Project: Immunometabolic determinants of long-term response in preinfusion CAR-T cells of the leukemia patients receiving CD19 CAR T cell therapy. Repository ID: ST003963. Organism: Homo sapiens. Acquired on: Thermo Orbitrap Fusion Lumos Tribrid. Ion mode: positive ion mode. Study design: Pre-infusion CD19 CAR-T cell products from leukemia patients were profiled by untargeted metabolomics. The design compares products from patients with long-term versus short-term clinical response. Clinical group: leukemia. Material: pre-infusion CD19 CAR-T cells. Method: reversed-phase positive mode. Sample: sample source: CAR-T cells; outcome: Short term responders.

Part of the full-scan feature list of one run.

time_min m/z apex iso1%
11.95 536.166 9.3e5 52
11.95 611.625 8.7e5 -
11.95 703.575 8.6e5 48
11.95 835.666 8.4e5 45
11.95 859.530 8.0e5 57
11.95 933.542 7.6e5 48
11.95 753.589 7.5e5 -
11.95 880.591 7.4e5 35
11.95 901.672 7.2e5 -
11.95 720.554 7.1e5 43
11.95 830.566 6.7e5 45
11.95 907.528 6.6e5 48
11.95 836.614 6.5e5 41
11.95 631.565 6.5e5 38
11.95 880.694 6.3e5 -
11.95 804.552 5.9e5 48
11.95 772.585 5.4e5 46
11.95 625.519 5.4e5 42
11.95 952.679 5.1e5 -
11.95 653.550 5.1e5 57
11.95 935.560 5.0e5 47
11.95 796.583 4.9e5 40
11.95 641.663 4.9e5 -
11.95 881.755 4.9e5 52
11.95 838.631 4.8e5 51
11.95 863.564 4.7e5 67
11.95 728.521 4.5e5 45
11.95 822.631 4.5e5 -
11.95 900.664 4.0e5 -
11.95 881.512 3.9e5 42
11.95 772.524 3.9e5 68
11.95 833.652 3.7e5 -
11.95 800.711 3.6e5 -
11.95 778.536 3.5e5 -
11.95 768.589 3.5e5 48
11.95 796.524 3.4e5 52
11.95 824.647 3.1e5 -
11.95 923.653 3.1e5 -
11.95 929.694 3.0e5 -
11.95 802.727 3.0e5 -
11.95 615.535 2.9e5 -
11.95 930.606 2.8e5 54
11.95 809.650 2.8e5 -
11.95 932.712 2.7e5 -
11.95 754.569 2.6e5 -
11.95 528.309 2.6e5 -
11.95 794.610 2.5e5 -
11.95 957.542 2.5e5 -
11.95 918.541 2.3e5 -
11.95 764.521 2.3e5 -
11.95 1001.528 2.2e5 -
11.95 917.770 2.2e5 -
11.95 807.637 2.1e5 -
11.95 922.645 2.0e5 -
11.95 822.561 2.0e5 -
11.95 927.758 1.9e5 -
11.95 202.089 1.8e5 -
11.95 928.593 1.7e5 -
11.95 905.759 1.7e5 -
11.95 725.561 1.7e5 -
11.95 986.529 1.7e5 -
11.95 768.492 1.6e5 -
11.96 931.528 1.3e6 61
11.96 897.725 1.1e6 36
11.96 216.923 9.5e5 -
11.96 924.657 9.3e5 -
11.96 850.554 8.5e5 56
11.96 727.632 7.3e5 -
11.96 610.184 5.3e5 -
11.96 925.744 4.5e5 -
11.96 447.904 4.4e5 -
11.96 371.163 4.0e5 -
11.96 854.572 3.9e5 60
11.96 999.515 3.9e5 -
11.96 379.917 3.6e5 -
11.96 218.920 3.6e5 -
11.96 992.644 3.4e5 -
11.96 837.548 3.3e5 55
11.96 869.700 3.2e5 -
11.96 268.104 3.0e5 -
11.96 147.113 2.8e5 -
11.96 852.730 2.8e5 83
11.96 1067.503 2.5e5 -
11.96 311.929 2.4e5 -
11.96 726.628 2.3e5 -
11.96 921.731 2.3e5 78
11.96 844.611 2.1e5 -
11.96 655.565 2.1e5 -
11.96 339.290 2.1e5 -
11.96 583.324 2.1e5 -
11.96 908.715 2.0e5 -
11.96 910.729 1.8e5 -
11.96 824.542 1.8e5 -
11.96 848.539 1.8e5 -
11.96 757.669 1.7e5 -
11.97 895.714 9.2e5 71
11.97 115.123 8.7e5 -
11.97 132.138 4.3e5 -
11.97 611.185 3.6e5 -
11.97 352.898 3.2e5 -
